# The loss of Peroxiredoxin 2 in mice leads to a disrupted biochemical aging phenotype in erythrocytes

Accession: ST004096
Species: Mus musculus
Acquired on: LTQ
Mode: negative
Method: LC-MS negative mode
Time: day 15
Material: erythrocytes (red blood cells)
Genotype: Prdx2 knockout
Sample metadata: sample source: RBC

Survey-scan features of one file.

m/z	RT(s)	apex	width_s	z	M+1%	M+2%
418.3	320	1.3e4	2	-	-	-
443.4	320	1.2e4	3	-	-	-
308.4	320	1.2e4	1	-	-	-
513.2	320	1.1e4	4	-	-	-
570.2	320	1.0e4	3	-	-	-
377.6	320	8.6e3	3	-	-	-
210.5	320	7.8e3	4	-	-	-
490.3	320	7.8e3	4	-	-	-
635.2	320	7.3e3	4	-	-	-
358.1	320	5.7e3	5	-	-	-
870.4	320	5.2e3	3	-	-	-
505.0	320	1.4e4	3	-	-	-
563.5	320	1.3e4	2	-	-	-
640.3	320	1.1e4	1	-	-	-
571.0	320	1.1e4	2	-	-	-
367.7	320	1.0e4	2	-	-	-
245.2	320	9.2e3	2	-	-	-
132.2	320	8.7e3	5	-	-	-
820.0	320	8.3e3	3	-	-	-
533.9	320	8.2e3	3	-	-	-
376.3	320	8.0e3	3	-	-	-
465.6	320	7.9e3	2	-	-	-
532.3	320	7.7e3	2	-	-	-
598.6	320	6.5e3	3	-	-	-
541.3	320	5.6e3	4	-	-	-
586.5	320	5.0e3	3	-	-	-
847.3	321	1.4e4	3	-	-	-
694.0	321	1.2e4	2	-	-	-
496.1	321	1.0e4	2	-	-	-
479.0	321	9.8e3	3	-	-	-
580.1	321	7.1e3	2	-	-	-
538.3	321	6.9e3	7	-	-	-
637.4	321	6.8e3	3	-	-	-
576.6	321	4.7e3	2	-	-	-
689.0	321	4.2e3	2	-	-	-
204.3	321	4.1e3	4	-	-	-
614.4	321	3.1e3	3	-	-	-
110.2	321	2.8e3	3	-	-	-
858.5	321	1.4e4	3	-	-	-
217.2	321	1.2e4	3	-	-	-
356.2	321	1.1e4	4	-	-	-
685.6	321	1.1e4	2	-	-	-
498.4	321	8.9e3	4	-	-	-
659.9	321	8.7e3	5	-	-	-
495.2	321	7.2e3	2	-	-	-
575.2	321	7.1e3	3	-	-	-
462.4	321	6.6e3	5	-	-	-
156.3	321	6.3e3	4	-	-	-
868.2	321	5.7e3	2	-	-	-
687.2	321	5.5e3	3	-	-	-
504.1	321	5.2e3	6	-	-	-
690.0	321	5.2e3	3	-	-	-
616.4	321	4.9e3	3	-	-	-
697.6	321	3.8e3	2	-	-	-
754.3	321	3.6e3	2	-	-	-
622.7	322	1.5e4	3	-	-	-
497.3	322	1.5e4	3	-	-	-
653.4	322	1.4e4	2	-	-	-
219.2	322	1.3e4	2	-	-	-
144.2	322	1.2e4	15	-	-	-
436.6	322	1.1e4	2	-	-	-
366.2	322	7.8e3	3	-	-	-
450.6	322	6.0e3	6	-	-	-
676.4	322	5.5e3	3	-	-	-
202.2	322	5.2e3	5	-	-	-
773.0	322	5.1e3	3	-	-	-
265.3	322	1.4e4	4	-	-	-
162.2	322	9.6e3	6	-	-	-
624.5	322	7.8e3	1	-	-	-
762.8	322	5.5e3	4	-	-	-
246.2	322	4.9e3	3	-	-	-
726.2	322	3.9e3	3	-	-	-
770.6	322	2.8e3	2	-	-	-
437.4	322	1.4e4	4	-	-	-
440.5	322	1.3e4	3	-	-	-
388.7	322	1.3e4	3	-	-	-
950.4	322	1.2e4	2	-	-	-
663.7	322	6.5e3	4	-	-	-
170.2	322	6.3e3	12	-	-	-
523.5	322	5.7e3	7	-	-	-
310.3	322	5.5e3	2	-	-	-
687.5	322	4.3e3	5	-	-	-
657.0	323	1.2e4	2	-	-	-
569.5	323	1.1e4	3	-	-	-
438.4	323	1.1e4	4	-	-	-
477.5	323	9.8e3	4	-	-	-
553.4	323	7.8e3	3	-	-	-
657.6	323	6.8e3	3	-	-	-
527.6	323	6.4e3	5	-	-	-
599.5	323	3.6e3	4	-	-	-
568.3	323	1.6e4	3	-	-	-
528.3	323	9.5e3	7	-	-	-
416.3	323	9.5e3	3	-	-	-
488.3	323	9.3e3	2	-	-	-
392.1	323	8.2e3	3	-	-	-
391.3	323	8.2e3	6	-	-	-
535.6	323	7.8e3	4	-	-	-
666.8	323	6.9e3	4	-	-	-
460.4	323	6.4e3	7	-	-	-
692.8	323	4.8e3	2	-	-	-
